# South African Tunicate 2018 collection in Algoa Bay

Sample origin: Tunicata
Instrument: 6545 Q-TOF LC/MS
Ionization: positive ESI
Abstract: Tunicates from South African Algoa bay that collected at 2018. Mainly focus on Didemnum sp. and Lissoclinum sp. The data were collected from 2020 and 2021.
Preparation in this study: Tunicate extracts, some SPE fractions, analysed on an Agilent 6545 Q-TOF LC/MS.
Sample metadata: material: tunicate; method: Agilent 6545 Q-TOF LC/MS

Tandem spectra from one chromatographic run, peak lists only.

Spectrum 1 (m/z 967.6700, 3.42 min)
|m/e|RelativeIntensity|
|---|---|
|452.3117|100|
|216.0621|63|
|62.0598|39|
|453.3155|27|
|280.2976|18|
|434.2980|12|
|198.0508|10|
|298.3102|8|
|690.5756|6|
|299.3147|6|
|436.3047|5|
|454.3205|5|
|99.0436|5|
|316.9850|5|

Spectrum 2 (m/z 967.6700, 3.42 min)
|m/e|RelativeIntensity|
|---|---|
|280.2988|100|
|298.3103|42|
|452.3146|26|
|434.3023|19|
|198.0515|17|
|216.0632|16|
|281.3016|16|
|187.0502|13|
|299.3147|11|
|435.3071|11|
|378.2757|9|
|84.0790|8|
|398.2138|8|
|491.2578|6|

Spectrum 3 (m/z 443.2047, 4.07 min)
|m/e|RelativeIntensity|
|---|---|
|57.0694|100|
|222.9737|75|
|142.9373|64|
|211.0388|35|
|97.0318|34|
|124.8765|33|
|93.0708|23|
|71.0107|20|
|80.9930|20|
|171.0532|15|
|224.1121|13|
|125.0077|11|
|74.9382|10|
|207.1849|7|

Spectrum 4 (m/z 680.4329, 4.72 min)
|m/e|RelativeIntensity|
|---|---|
|680.4324|100|
|89.0593|12|
|178.1151|10|
|185.1362|9|
|265.1659|9|
|57.0324|8|
|133.0858|7|
|165.0870|7|
|395.2720|7|
|471.3203|6|
|92.0786|6|
|663.0950|6|
|666.4028|5|
|221.1512|5|

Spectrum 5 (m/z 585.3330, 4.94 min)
|m/e|RelativeIntensity|
|---|---|
|585.3321|100|
|263.1613|1|
|133.0853|1|
|311.2947|1|
|546.3107|1|
|455.2690|1|
|73.0645|1|
|207.0993|1|
|155.1774|1|
|198.2258|1|
|570.3309|1|
|125.0548|1|
|254.1019|1|
|118.0485|1|

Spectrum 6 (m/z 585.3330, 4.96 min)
|m/e|RelativeIntensity|
|---|---|
|585.3334|100|
|455.2668|1|
|567.3222|1|

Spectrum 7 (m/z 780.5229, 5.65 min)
|m/e|RelativeIntensity|
|---|---|
|780.5236|100|
|112.0488|3|
|391.2799|2|
|387.1029|2|
|744.4639|2|
|463.3441|2|
|486.3221|2|
|741.5010|2|
|249.1453|1|
|340.2278|1|
|530.3516|1|
|698.4124|1|
|765.4756|1|
|666.4926|1|

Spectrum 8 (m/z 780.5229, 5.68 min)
|m/e|RelativeIntensity|
|---|---|
|780.5202|100|
|740.5231|6|
|771.3925|5|
|288.1750|5|
|695.4893|4|
|590.4683|4|
|493.2748|3|
|114.1030|3|
|713.2980|3|
|614.4131|3|
|235.1287|2|
|127.0569|2|
|765.4503|2|
|747.4585|2|

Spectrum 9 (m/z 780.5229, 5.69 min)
|m/e|RelativeIntensity|
|---|---|
|780.5223|100|
|80.0552|44|
|96.0117|39|
|591.4857|39|
|206.9931|37|
|87.0445|36|
|103.0369|35|
|190.0172|34|
|112.0119|32|
|169.0999|32|
|315.1263|29|
|277.1008|27|
|449.2139|25|
|82.0007|25|

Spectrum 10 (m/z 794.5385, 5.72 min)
|m/e|RelativeIntensity|
|---|---|
|794.5378|100|
|764.5275|3|
|763.3440|2|
|512.3654|2|
|733.4202|2|
|180.0916|2|
|570.2697|1|
|431.0002|1|
|752.0650|1|
|282.0727|1|
|723.4495|1|
|614.4814|1|
|671.4255|1|
|169.0950|1|

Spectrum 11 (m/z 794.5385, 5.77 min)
|m/e|RelativeIntensity|
|---|---|
|794.5380|100|
|320.2537|2|
|383.2102|1|
|603.4395|1|
|625.3591|1|
|540.3101|1|
|614.4651|1|
|724.6287|1|
|735.4068|1|
|773.9277|1|
|537.1168|1|
|709.3593|1|
|657.3452|1|
|99.0430|1|

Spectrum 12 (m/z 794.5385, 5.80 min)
|m/e|RelativeIntensity|
|---|---|
|794.5376|100|
|118.0878|3|
|372.1666|3|
|427.2361|3|
|230.2473|3|
|779.4329|2|
|126.0267|2|
|397.2399|2|
|559.4495|2|
|555.2948|2|
|533.3048|2|
|414.2561|1|
|303.1675|1|
|159.0421|1|

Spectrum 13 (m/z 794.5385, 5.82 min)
|m/e|RelativeIntensity|
|---|---|
|794.5373|100|
|635.5099|4|
|91.0535|4|
|391.2371|3|
|167.1066|2|
|81.0332|2|
|696.5161|2|
|401.1868|2|
|420.2915|2|
|766.4500|2|
|762.5084|1|
|359.2021|1|
|354.1771|1|
|717.5503|1|

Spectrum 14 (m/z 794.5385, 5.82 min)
|m/e|RelativeIntensity|
|---|---|
|794.5374|100|
|71.0852|5|
|259.1453|5|
|300.1671|5|
|391.1484|5|
|76.9791|5|
|446.2382|5|
|632.4955|4|
|329.1485|4|
|395.1683|4|
|551.3063|3|
|331.1867|3|
|382.2090|3|
|615.4736|3|

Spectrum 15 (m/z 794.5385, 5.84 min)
|m/e|RelativeIntensity|
|---|---|
|794.5369|100|
|182.0876|2|
|612.4388|1|
|698.4700|1|
|99.1179|1|
|777.4742|1|
|415.2409|1|
|776.4288|1|
|602.4302|1|
|243.1223|1|
|723.3954|1|
|346.2374|1|
|565.3880|1|
|521.2947|1|

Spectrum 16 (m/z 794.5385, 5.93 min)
|m/e|RelativeIntensity|
|---|---|
|794.5391|100|
|361.0193|1|
|346.1900|1|
|342.2389|1|
|704.0152|1|
|732.4177|1|
|737.4138|1|
|660.3972|1|
|764.5294|1|
|474.2836|1|
|474.2090|1|
|382.2126|1|
|602.4459|1|
|193.1223|1|

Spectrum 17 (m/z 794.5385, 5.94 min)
|m/e|RelativeIntensity|
|---|---|
|794.5381|100|
|334.2709|3|
|765.5231|3|
|764.5225|2|
|331.2204|2|
|615.4708|2|
|205.0782|2|
|761.4843|2|
|123.0787|1|
|209.1488|1|
|355.1302|1|
|112.0114|1|
|321.1642|1|
|113.0576|1|

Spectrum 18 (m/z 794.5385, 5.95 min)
|m/e|RelativeIntensity|
|---|---|
|794.5384|100|
|101.0966|1|
|313.2747|1|
|251.0864|1|
|249.1392|1|
|372.1686|1|
|585.3322|1|
|540.3942|1|
|760.5057|1|
|600.3619|1|
|177.1127|1|
|289.2113|1|

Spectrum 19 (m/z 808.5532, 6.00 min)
|m/e|RelativeIntensity|
|---|---|
|808.5519|100|
|373.2372|4|
|544.2845|4|
|115.0768|3|
|707.3566|3|
|646.5026|3|
|274.1863|3|
|743.1643|2|
|607.0124|2|
|414.2299|2|
|689.4360|2|
|237.0913|2|
|729.4669|2|
|471.2294|2|

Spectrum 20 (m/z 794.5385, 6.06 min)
|m/e|RelativeIntensity|
|---|---|
|794.5384|100|
|350.2227|3|
|123.0383|2|
|227.0702|1|
|214.0577|1|
|779.4443|1|
|411.1616|1|
|176.1218|1|
|357.1986|1|
|480.3337|1|
|632.4721|1|
|752.2839|1|
|318.1335|1|
|331.1863|1|

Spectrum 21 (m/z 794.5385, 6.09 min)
|m/e|RelativeIntensity|
|---|---|
|794.5396|100|
|155.1069|3|
|133.0868|3|
|430.2069|3|
|57.0695|3|
|128.0695|2|
|761.4812|2|
|107.0076|2|
|211.1461|2|
|779.3849|2|
|760.4726|2|
|231.1310|2|
|457.1327|2|
|764.5278|2|

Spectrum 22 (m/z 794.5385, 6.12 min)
|m/e|RelativeIntensity|
|---|---|
|794.5377|100|
|717.4361|2|
|367.2802|2|
|133.0839|2|
|759.4703|2|
|515.3330|1|
|781.4508|1|
|315.2978|1|
|546.4886|1|
|754.4750|1|
|215.1092|1|
|633.4833|1|
|225.1067|1|
|372.1599|1|

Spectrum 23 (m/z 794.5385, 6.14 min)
|m/e|RelativeIntensity|
|---|---|
|794.5374|100|
|273.1813|2|
|373.2960|2|
|445.1749|2|
|133.0847|2|
|331.2229|2|
|694.4528|1|
|177.1122|1|
|717.4610|1|
|141.0524|1|
|345.2293|1|
|384.2207|1|
|371.1125|1|
|117.0882|1|

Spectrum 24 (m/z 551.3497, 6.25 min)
|m/e|RelativeIntensity|
|---|---|
|551.3485|100|
|147.0639|2|
|463.3016|2|
|147.1158|1|
|484.8987|1|
|155.1042|1|
|333.1981|1|
|319.1979|1|
|455.2864|1|
|313.1226|1|
|421.2869|1|
|97.1008|1|
|157.0980|1|
|135.1129|1|

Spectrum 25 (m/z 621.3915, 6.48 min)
|m/e|RelativeIntensity|
|---|---|
|621.3972|100|
|57.0687|88|
|87.0450|81|
|209.1305|74|
|193.0980|71|
|89.0612|70|
|177.1285|66|
|72.0512|66|
|71.0489|65|
|268.1681|63|
|467.2902|62|
|99.0422|62|
|362.1923|58|
|459.2882|57|

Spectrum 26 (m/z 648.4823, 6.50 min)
|m/e|RelativeIntensity|
|---|---|
|648.4787|100|
|133.0844|9|
|246.1203|8|
|205.1946|7|
|633.4325|6|
|85.1001|6|
|263.1605|6|
|222.2229|6|
|225.1169|5|
|121.0998|4|
|640.8860|4|
|339.2632|4|
|221.0321|4|
|221.1528|4|

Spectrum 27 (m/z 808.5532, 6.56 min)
|m/e|RelativeIntensity|
|---|---|
|808.5591|100|
|81.0322|61|
|95.0845|59|
|165.1662|57|
|613.3630|53|
|193.1586|50|
|85.0270|50|
|96.0201|45|
|348.2836|41|
|198.0865|40|
|95.0094|40|
|793.4404|37|
|482.4225|37|
|57.0345|37|

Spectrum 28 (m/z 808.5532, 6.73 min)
|m/e|RelativeIntensity|
|---|---|
|808.5543|100|
|803.9477|4|
|453.3198|3|
|620.3565|3|
|382.1599|3|
|765.3715|3|
|478.0119|3|
|463.3344|2|
|680.4234|2|
|273.1800|2|
|413.1805|2|
|767.3725|2|
|723.6833|2|
|708.4684|2|

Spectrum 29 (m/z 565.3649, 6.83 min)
|m/e|RelativeIntensity|
|---|---|
|565.3648|100|
|133.0850|1|
|350.2349|1|
|464.3000|1|
|534.4034|1|
|173.1218|1|
|238.1045|1|
|354.2221|1|

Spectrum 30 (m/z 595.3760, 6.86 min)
|m/e|RelativeIntensity|
|---|---|
|595.3718|100|
|97.0632|87|
|209.1317|69|
|113.0957|59|
|135.1165|58|
|137.0569|56|
|207.1361|55|
|341.2257|53|
|67.0543|52|
|129.0668|51|
|191.1028|43|
|89.0592|41|
|191.1410|40|
|177.1102|39|

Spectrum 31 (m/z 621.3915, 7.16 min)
|m/e|RelativeIntensity|
|---|---|
|621.3912|100|
|563.3455|5|
|529.3289|5|
|564.3502|4|
|177.1117|2|
|471.2865|2|
|71.0865|2|
|109.0260|2|
|233.1148|2|
|535.3505|2|
|89.0585|1|
|311.2003|1|
|463.2776|1|
|129.0533|1|

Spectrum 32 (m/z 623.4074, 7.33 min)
|m/e|RelativeIntensity|
|---|---|
|623.4050|100|
|313.2706|14|
|350.2305|12|
|89.0584|12|
|87.0429|6|
|255.1345|6|
|163.1089|6|
|286.2445|6|
|287.1808|6|
|605.4108|5|
|225.0940|5|
|226.2116|5|
|283.2609|5|
|137.0617|5|

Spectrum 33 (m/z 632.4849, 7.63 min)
|m/e|RelativeIntensity|
|---|---|
|632.4860|100|
|407.2586|4|
|311.2560|4|
|213.1126|3|
|173.1316|3|
|217.1594|3|
|617.4365|3|
|355.2893|3|
|311.2197|3|
|133.0646|2|
|151.1105|2|
|602.4460|2|
|343.1278|2|
|382.2519|2|

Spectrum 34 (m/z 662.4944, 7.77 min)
|m/e|RelativeIntensity|
|---|---|
|662.4963|100|
|435.2558|6|
|647.4307|4|
|177.0903|4|
|437.3216|4|
|113.0606|4|
|314.2797|4|
|411.2162|3|
|313.2708|3|
|206.1533|3|
|272.1344|3|
|181.1245|3|
|215.1257|3|
|199.1080|3|

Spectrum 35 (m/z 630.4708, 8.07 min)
|m/e|RelativeIntensity|
|---|---|
|630.4691|100|
|107.0477|10|
|81.0697|10|
|277.1795|10|
|85.0281|8|
|103.0535|8|
|137.0575|7|
|249.1888|7|
|147.0788|6|
|57.0697|6|
|268.1234|6|
|57.0331|5|
|117.0692|5|
|612.4557|5|

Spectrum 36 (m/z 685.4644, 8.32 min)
|m/e|RelativeIntensity|
|---|---|
|685.4622|100|
|265.1629|9|
|95.0843|8|
|650.4326|8|
|301.2735|7|
|325.2660|7|
|489.3198|7|
|495.2681|7|
|326.2739|6|
|285.2401|6|
|313.2715|6|
|629.3856|6|
|185.1288|6|
|425.2931|6|

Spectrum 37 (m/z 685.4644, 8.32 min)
|m/e|RelativeIntensity|
|---|---|
|685.4646|100|
|347.1776|23|
|85.1016|18|
|147.0644|15|
|85.0658|15|
|285.2416|15|
|95.0487|14|
|137.1320|14|
|139.0736|14|
|375.2160|14|
|430.2223|14|
|373.2018|14|
|69.0437|12|
|177.1099|12|

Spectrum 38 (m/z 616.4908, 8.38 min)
|m/e|RelativeIntensity|
|---|---|
|616.4884|100|
|543.3389|7|
|277.1694|7|
|502.8085|5|
|89.0584|5|
|339.0524|5|
|217.1209|4|
|97.0648|4|
|109.0630|4|
|255.0829|4|
|357.1991|4|
|123.1154|4|
|150.0621|4|
|363.2263|4|

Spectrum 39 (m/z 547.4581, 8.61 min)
|m/e|RelativeIntensity|
|---|---|
|530.4312|100|
|531.4354|42|
|532.4363|15|

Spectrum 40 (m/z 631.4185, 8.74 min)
|m/e|RelativeIntensity|
|---|---|
|631.4178|100|
|321.1621|6|
|377.1929|5|
|178.0917|5|
|133.0853|5|
|295.2064|4|
|322.1704|3|
|152.1116|3|
|284.0558|3|
|566.2796|3|
|518.3446|3|
|578.4080|3|
|177.1133|2|
|229.1813|2|

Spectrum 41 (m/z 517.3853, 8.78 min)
|m/e|RelativeIntensity|
|---|---|
|517.3848|100|
|133.0845|4|
|278.2815|2|
|311.2008|2|
|136.1190|2|
|197.0780|1|
|433.2677|1|
|272.1256|1|
|89.0589|1|
|387.2593|1|
|194.0142|1|
|379.1067|1|
|483.3687|1|
|121.0644|1|

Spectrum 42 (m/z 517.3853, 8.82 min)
|m/e|RelativeIntensity|
|---|---|
|517.3864|100|
|175.0941|13|
|381.2744|9|
|109.0992|8|
|433.2648|7|
|341.2645|7|
|482.3918|7|
|293.0581|6|
|387.2552|6|
|311.2452|5|
|109.0263|5|
|431.2179|4|
|111.1182|4|
|503.3077|4|

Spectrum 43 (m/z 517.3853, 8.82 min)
|m/e|RelativeIntensity|
|---|---|
|83.0857|100|
|254.2800|60|
|137.0189|50|
|103.0725|32|
|237.1714|32|
|303.0258|29|
|197.1318|27|
|187.1164|21|
|57.0687|21|
|285.2286|19|
|201.0748|18|
|57.0318|17|
|137.1303|12|
|279.1870|11|

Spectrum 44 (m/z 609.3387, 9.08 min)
|m/e|RelativeIntensity|
|---|---|
|609.3380|100|
|350.2311|3|
|84.0808|3|
|134.1042|3|
|146.0911|3|
|133.0839|2|
|226.1865|2|
|415.0359|2|
|564.4610|2|
|255.2332|2|
|113.0581|2|
|324.3200|1|
|545.3869|1|
|160.1023|1|

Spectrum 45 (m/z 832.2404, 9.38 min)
|m/e|RelativeIntensity|
|---|---|
|355.0688|100|
|356.0719|37|
|221.0842|37|
|832.2410|35|
|281.0502|23|
|357.0683|19|
|429.0875|14|
|503.1042|13|
|266.9972|11|
|577.1237|11|
|73.0462|11|
|207.0309|6|
|295.1015|6|
|358.0667|5|

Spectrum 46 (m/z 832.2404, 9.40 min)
|m/e|RelativeIntensity|
|---|---|
|355.0699|100|
|356.0699|46|
|281.0499|38|
|357.0670|24|
|832.2465|23|
|429.0886|17|
|221.0827|16|
|283.0500|12|
|578.1268|11|
|504.1082|11|
|415.0358|11|
|503.1091|10|
|295.1032|9|
|341.0172|9|

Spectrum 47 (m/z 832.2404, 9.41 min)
|m/e|RelativeIntensity|
|---|---|
|355.0689|100|
|356.0703|43|
|281.0507|37|
|832.2396|28|
|357.0673|24|
|221.0844|22|
|503.1070|21|
|429.0893|19|
|295.1034|17|
|504.1086|14|
|283.0475|12|
|282.0529|9|
|577.1241|8|
|578.1268|7|

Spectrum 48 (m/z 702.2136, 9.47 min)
|m/e|RelativeIntensity|
|---|---|
|371.1002|100|
|355.0685|76|
|430.0881|44|
|429.0887|43|
|372.1019|42|
|223.0624|30|
|373.1004|22|
|224.0659|22|
|356.0690|22|
|431.0813|20|
|445.1222|17|
|281.0499|14|
|447.1164|14|
|297.0835|13|

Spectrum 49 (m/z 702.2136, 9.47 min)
|m/e|RelativeIntensity|
|---|---|
|73.0469|100|
|281.0511|45|
|266.9980|40|
|341.0184|36|
|355.0711|34|
|223.0635|26|
|356.0707|19|
|342.0191|16|
|267.9975|14|
|268.9966|14|
|147.0640|10|
|149.0452|9|
|207.0301|8|
|357.0639|7|

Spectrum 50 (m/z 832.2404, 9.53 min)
|m/e|RelativeIntensity|
|---|---|
|355.0691|100|
|832.2392|38|
|356.0691|37|
|281.0498|35|
|357.0688|21|
|221.0837|16|
|429.0888|14|
|295.1024|10|
|282.0495|10|
|503.1062|10|
|415.0339|8|
|577.1259|6|
|430.0874|6|
|416.0347|6|

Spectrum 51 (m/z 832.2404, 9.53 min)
|m/e|RelativeIntensity|
|---|---|
|281.0501|100|
|355.0696|100|
|221.0840|72|
|73.0466|59|
|147.0643|48|
|341.0164|33|
|357.0686|26|
|207.0309|26|
|282.0506|23|
|356.0703|21|
|267.0005|17|
|342.0194|14|
|222.0843|13|
|283.0490|12|

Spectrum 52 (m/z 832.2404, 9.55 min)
|m/e|RelativeIntensity|
|---|---|
|281.0500|100|
|355.0690|96|
|73.0468|84|
|221.0841|84|
|356.0703|56|
|147.0648|42|
|266.9976|41|
|341.0167|30|
|326.9654|25|
|207.0342|25|
|282.0515|25|
|222.0829|18|
|357.0659|14|
|342.0213|14|

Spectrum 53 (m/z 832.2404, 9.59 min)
|m/e|RelativeIntensity|
|---|---|
|355.0691|100|
|147.0648|88|
|73.0466|84|
|221.0843|79|
|281.0506|77|
|266.9990|52|
|222.0836|33|
|341.0164|31|
|207.0322|26|
|282.0513|25|
|356.0705|23|
|343.0131|22|
|415.0354|16|
|400.9827|15|

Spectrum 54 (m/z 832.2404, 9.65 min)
|m/e|RelativeIntensity|
|---|---|
|355.0695|100|
|281.0510|74|
|221.0841|56|
|73.0467|53|
|147.0653|42|
|356.0702|42|
|266.9986|33|
|341.0179|30|
|207.0309|25|
|222.0838|22|
|357.0690|19|
|415.0351|19|
|342.0170|18|
|282.0513|16|

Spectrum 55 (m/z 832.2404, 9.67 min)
|m/e|RelativeIntensity|
|---|---|
|221.0838|100|
|281.0497|92|
|355.0699|90|
|73.0463|84|
|147.0648|74|
|341.0166|57|
|266.9977|42|
|356.0688|42|
|282.0523|37|
|207.0327|28|
|222.0855|22|
|357.0681|21|
|415.0357|17|
|326.9639|13|

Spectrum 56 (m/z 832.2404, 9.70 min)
|m/e|RelativeIntensity|
|---|---|
|355.0694|100|
|281.0502|92|
|221.0837|73|
|73.0462|50|
|356.0710|41|
|147.0647|40|
|341.0170|40|
|266.9982|26|
|207.0308|22|
|357.0686|16|
|342.0184|16|
|326.9651|16|
|283.0471|15|
|415.0343|15|

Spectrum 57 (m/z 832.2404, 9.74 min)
|m/e|RelativeIntensity|
|---|---|
|355.0698|100|
|281.0511|95|
|147.0650|73|
|73.0465|72|
|221.0838|70|
|356.0696|49|
|282.0508|38|
|341.0175|37|
|266.9985|35|
|207.0324|32|
|283.0511|21|
|222.0844|19|
|357.0671|18|
|417.0331|13|

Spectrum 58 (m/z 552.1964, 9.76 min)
|m/e|RelativeIntensity|
|---|---|
|355.0696|100|
|223.0631|46|
|371.1006|40|
|356.0705|32|
|357.0672|29|
|281.0512|27|
|221.0838|22|
|372.1018|22|
|341.0165|20|
|297.0820|14|
|282.0520|14|
|373.0974|12|
|73.0469|12|
|266.9998|11|

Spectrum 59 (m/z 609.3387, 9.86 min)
|m/e|RelativeIntensity|
|---|---|
|609.3383|100|
|355.0692|18|
|297.0820|10|
|281.0486|8|
|566.5692|7|
|356.0707|6|
|223.0616|6|
|371.0957|4|
|139.1467|3|
|282.0502|3|
|489.0546|3|
|565.5600|3|
|224.0652|2|
|567.5692|2|

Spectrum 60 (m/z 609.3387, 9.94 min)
|m/e|RelativeIntensity|
|---|---|
|609.3392|100|
|281.0511|8|
|355.0724|5|
|490.0541|4|
|297.0815|3|
|255.1340|3|
|133.0842|3|
|57.0695|2|
|147.0672|2|
|563.5546|2|
|372.3484|2|
|565.5616|1|
|493.3629|1|
|400.9822|1|

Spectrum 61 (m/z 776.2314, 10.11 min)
|m/e|RelativeIntensity|
|---|---|
|371.1014|100|
|355.0692|62|
|445.1198|50|
|429.0870|47|
|372.1015|34|
|373.0985|34|
|297.0815|33|
|281.0516|29|
|356.0695|21|
|430.0898|20|
|446.1204|15|
|505.1078|15|
|223.0630|15|
|341.0179|14|

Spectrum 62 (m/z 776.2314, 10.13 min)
|m/e|RelativeIntensity|
|---|---|
|371.0996|100|
|355.0681|45|
|445.1142|36|
|281.0515|36|
|372.0982|31|
|503.1051|31|
|429.0875|29|
|430.0881|25|
|297.0807|25|
|373.1014|24|
|431.0870|22|
|356.0715|22|
|341.0141|21|
|357.0612|18|

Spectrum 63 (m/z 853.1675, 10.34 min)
|m/e|RelativeIntensity|
|---|---|
|853.1655|100|
|353.1201|8|
|225.2192|6|
|731.0029|4|
|382.1697|3|
|595.3463|2|
|563.5019|2|
|493.3693|2|

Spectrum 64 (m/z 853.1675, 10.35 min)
|m/e|RelativeIntensity|
|---|---|
|115.0765|100|
|695.5582|81|
|497.3891|77|
|133.0995|76|
|853.1639|62|
|140.0848|54|
|277.1064|5|

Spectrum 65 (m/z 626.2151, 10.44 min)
|m/e|RelativeIntensity|
|---|---|
|355.0702|100|
|371.0996|94|
|223.0629|58|
|356.0693|43|
|281.0504|42|
|372.0996|28|
|429.0873|26|
|73.0467|22|
|297.0811|20|
|357.0676|17|
|224.0644|13|
|341.0160|12|
|373.0988|11|
|266.9985|11|

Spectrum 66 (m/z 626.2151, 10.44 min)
|m/e|RelativeIntensity|
|---|---|
|73.0465|100|
|281.0491|43|
|266.9977|40|
|355.0690|19|
|341.0164|16|
|207.0325|16|
|223.0630|14|
|74.0467|13|
|208.0314|11|
|267.9987|10|
|147.0649|10|
|282.0517|8|
|149.0445|8|
|283.0502|8|

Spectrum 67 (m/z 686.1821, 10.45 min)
|m/e|RelativeIntensity|
|---|---|
|371.0998|100|
|355.0698|98|
|356.0706|49|
|223.0626|42|
|297.0819|32|
|372.1013|27|
|281.0516|24|
|373.0995|21|
|357.0677|18|
|224.0642|12|
|429.0891|12|
|430.0858|10|
|299.0793|10|
|298.0823|9|

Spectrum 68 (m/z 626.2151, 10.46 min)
|m/e|RelativeIntensity|
|---|---|
|371.0981|100|
|223.0613|97|
|355.0702|92|
|357.0695|74|
|372.0988|58|
|445.1182|50|
|415.2532|49|
|281.0487|46|
|224.0617|41|
|297.0846|37|
|429.0895|34|
|342.0180|33|
|373.0979|30|
|430.0877|28|

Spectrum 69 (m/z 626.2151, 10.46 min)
|m/e|RelativeIntensity|
|---|---|
|73.0463|100|
|207.0320|30|
|266.9978|25|
|267.9985|21|
|147.0657|20|
|281.0516|19|
|283.0467|13|
|282.0503|12|
|341.0222|11|
|342.0168|11|
|355.0675|11|
|208.0311|10|
|85.0996|10|
|225.0615|10|

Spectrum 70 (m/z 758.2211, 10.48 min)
|m/e|RelativeIntensity|
|---|---|
|503.1075|100|
|281.0507|90|
|758.2198|72|
|282.0510|62|
|504.1091|54|
|429.0906|51|
|221.0834|40|
|355.0710|35|
|207.0312|34|
|341.0169|33|
|73.0459|27|
|147.0633|22|
|430.0885|20|
|356.0723|18|

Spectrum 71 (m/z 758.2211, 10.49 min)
|m/e|RelativeIntensity|
|---|---|
|281.0501|100|
|503.1071|58|
|758.2205|46|
|282.0510|37|
|504.1083|35|
|429.0883|32|
|221.0839|23|
|341.0143|20|
|355.0703|20|
|505.1014|20|
|73.0466|18|
|431.0888|16|
|430.0887|16|
|415.0343|15|

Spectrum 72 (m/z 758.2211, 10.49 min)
|m/e|RelativeIntensity|
|---|---|
|73.0463|100|
|281.0504|95|
|147.0650|65|
|341.0175|65|
|221.0833|48|
|207.0314|27|
|282.0518|26|
|342.0179|24|
|148.0642|19|
|355.0690|15|
|283.0505|13|
|326.9678|13|
|416.0348|13|
|222.0842|11|

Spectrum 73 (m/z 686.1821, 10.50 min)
|m/e|RelativeIntensity|
|---|---|
|355.0687|100|
|356.0692|57|
|281.0501|45|
|297.0821|36|
|371.0997|36|
|223.0630|34|
|357.0677|33|
|429.0890|24|
|372.1023|19|
|430.0923|16|
|224.0643|16|
|298.0824|11|
|282.0498|9|
|432.0867|7|

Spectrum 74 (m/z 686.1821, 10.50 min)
|m/e|RelativeIntensity|
|---|---|
|281.0500|100|
|73.0467|86|
|223.0623|54|
|356.0711|34|
|207.0309|29|
|266.9984|25|
|282.0502|25|
|341.0153|23|
|355.0720|22|
|357.0688|17|
|283.0479|15|
|224.0621|15|
|400.9846|13|
|430.0839|12|

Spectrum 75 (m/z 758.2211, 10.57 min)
|m/e|RelativeIntensity|
|---|---|
|281.0506|100|
|503.1061|50|
|504.1080|46|
|758.2200|46|
|429.0878|34|
|221.0833|28|
|282.0506|26|
|430.0883|26|
|341.0168|23|
|505.1041|21|
|355.0698|19|
|147.0652|17|
|431.0865|13|
|415.0374|12|

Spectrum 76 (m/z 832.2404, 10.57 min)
|m/e|RelativeIntensity|
|---|---|
|355.0694|100|
|356.0699|44|
|281.0508|27|
|832.2422|25|
|357.0692|23|
|221.0841|18|
|504.1078|12|
|429.0901|11|
|503.1061|10|
|415.0354|7|
|283.0459|6|
|430.0898|6|
|147.0652|6|
|431.0874|5|

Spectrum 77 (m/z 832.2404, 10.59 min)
|m/e|RelativeIntensity|
|---|---|
|355.0695|100|
|356.0709|30|
|281.0508|25|
|832.2383|22|
|221.0839|19|
|429.0882|16|
|357.0690|14|
|503.1068|10|
|504.1048|9|
|282.0523|7|
|430.0909|6|
|207.0296|6|
|341.0175|5|
|415.0351|5|

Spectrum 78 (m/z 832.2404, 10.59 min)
|m/e|RelativeIntensity|
|---|---|
|355.0697|100|
|281.0504|80|
|221.0834|77|
|73.0463|61|
|147.0645|48|
|356.0692|38|
|341.0168|35|
|282.0514|26|
|222.0835|21|
|342.0186|20|
|207.0319|19|
|266.9980|18|
|283.0500|18|
|357.0664|17|

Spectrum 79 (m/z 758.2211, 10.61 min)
|m/e|RelativeIntensity|
|---|---|
|281.0501|100|
|73.0467|79|
|341.0191|72|
|221.0840|60|
|147.0645|49|
|207.0313|31|
|282.0517|31|
|415.0349|22|
|283.0493|21|
|326.9650|19|
|417.0336|19|
|267.0011|16|
|342.0184|16|
|355.0695|13|

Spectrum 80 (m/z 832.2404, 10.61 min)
|m/e|RelativeIntensity|
|---|---|
|355.0696|100|
|281.0496|97|
|221.0842|93|
|73.0467|85|
|147.0653|56|
|341.0179|45|
|282.0514|30|
|207.0309|30|
|342.0164|27|
|356.0705|26|
|266.9992|23|
|400.9840|19|
|415.0387|17|
|416.0363|15|

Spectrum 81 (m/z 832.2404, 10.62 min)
|m/e|RelativeIntensity|
|---|---|
|355.0695|100|
|281.0499|39|
|832.2413|25|
|356.0701|21|
|221.0859|20|
|357.0670|12|
|503.1088|10|
|430.0862|9|
|429.0887|7|
|577.1299|6|
|504.1064|6|
|282.0483|6|
|369.1188|6|
|505.0994|5|

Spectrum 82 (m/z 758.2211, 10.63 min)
|m/e|RelativeIntensity|
|---|---|
|281.0507|100|
|429.0888|64|
|758.2194|54|
|503.1057|53|
|504.1085|32|
|430.0876|27|
|415.0369|27|
|282.0523|25|
|355.0706|25|
|341.0168|18|
|505.1060|17|
|283.0471|17|
|73.0471|15|
|222.0826|14|

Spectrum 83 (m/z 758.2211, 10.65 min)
|m/e|RelativeIntensity|
|---|---|
|281.0516|100|
|73.0469|54|
|147.0647|49|
|341.0179|42|
|342.0150|30|
|282.0520|27|
|355.0679|26|
|326.9639|26|
|221.0845|25|
|283.0480|18|
|207.0327|18|
|266.9995|17|
|148.0686|13|
|415.0355|13|

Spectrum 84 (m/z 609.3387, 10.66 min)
|m/e|RelativeIntensity|
|---|---|
|83.0844|100|
|81.0689|55|
|282.2838|45|
|356.3196|43|
|70.0654|37|
|188.1508|36|
|64.9773|33|
|93.0681|24|
|265.0179|21|
|328.3026|15|
|314.2668|9|
|280.2677|5|

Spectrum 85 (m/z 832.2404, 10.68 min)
|m/e|RelativeIntensity|
|---|---|
|221.0844|100|
|281.0506|93|
|355.0692|62|
|73.0466|58|
|147.0646|40|
|356.0691|34|
|266.9976|30|
|341.0189|24|
|222.0844|22|
|283.0513|22|
|223.0796|18|
|357.0664|17|
|207.0319|14|
|148.0668|12|

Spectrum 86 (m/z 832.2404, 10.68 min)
|m/e|RelativeIntensity|
|---|---|
|73.0467|100|
|147.0648|43|
|221.0847|32|
|281.0496|32|
|266.9991|30|
|207.0311|15|
|74.0498|14|
|341.0177|14|
|355.0693|13|
|282.0505|12|
|148.0652|10|
|400.9821|10|
|283.0454|9|
|267.9957|9|

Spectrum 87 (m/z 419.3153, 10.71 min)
|m/e|RelativeIntensity|
|---|---|
|149.0226|100|
|71.0866|40|
|85.1018|40|
|57.0708|27|
|133.0857|9|
|389.1123|6|

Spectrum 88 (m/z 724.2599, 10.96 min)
|m/e|RelativeIntensity|
|---|---|
|345.1139|100|
|135.0630|55|
|346.1170|45|
|408.1329|42|
|418.0805|39|
|419.0742|34|
|283.0953|31|
|347.1124|27|
|344.0704|27|
|197.0759|23|
|336.1030|22|
|357.2384|20|
|271.0892|18|
|417.0852|18|

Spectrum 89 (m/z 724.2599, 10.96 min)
|m/e|RelativeIntensity|
|---|---|
|135.0613|100|
|267.0695|47|
|197.0763|47|
|345.1117|27|
|250.9664|23|
|268.0669|23|
|147.0648|20|
|209.0821|20|
|271.1024|15|
|281.0491|14|
|587.4031|14|
|373.0280|13|
|198.0768|12|
|329.0813|11|

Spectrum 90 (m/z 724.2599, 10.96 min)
|m/e|RelativeIntensity|
|---|---|
|135.0626|100|
|193.0487|91|
|197.0778|57|
|198.0816|46|
|91.0541|38|
|136.0668|29|
|330.0155|26|
|199.0709|23|
|73.0464|23|
|328.0372|23|
|267.0699|21|
|271.0949|20|
|266.9966|18|
|73.0255|15|

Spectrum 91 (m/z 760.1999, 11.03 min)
|m/e|RelativeIntensity|
|---|---|
|371.1010|100|
|372.1022|57|
|355.0699|50|
|373.1001|30|
|760.2013|25|
|282.0510|22|
|430.0883|20|
|266.9974|19|
|356.0735|17|
|281.0532|15|
|429.0862|14|
|357.0654|14|
|223.0625|14|
|446.1140|12|
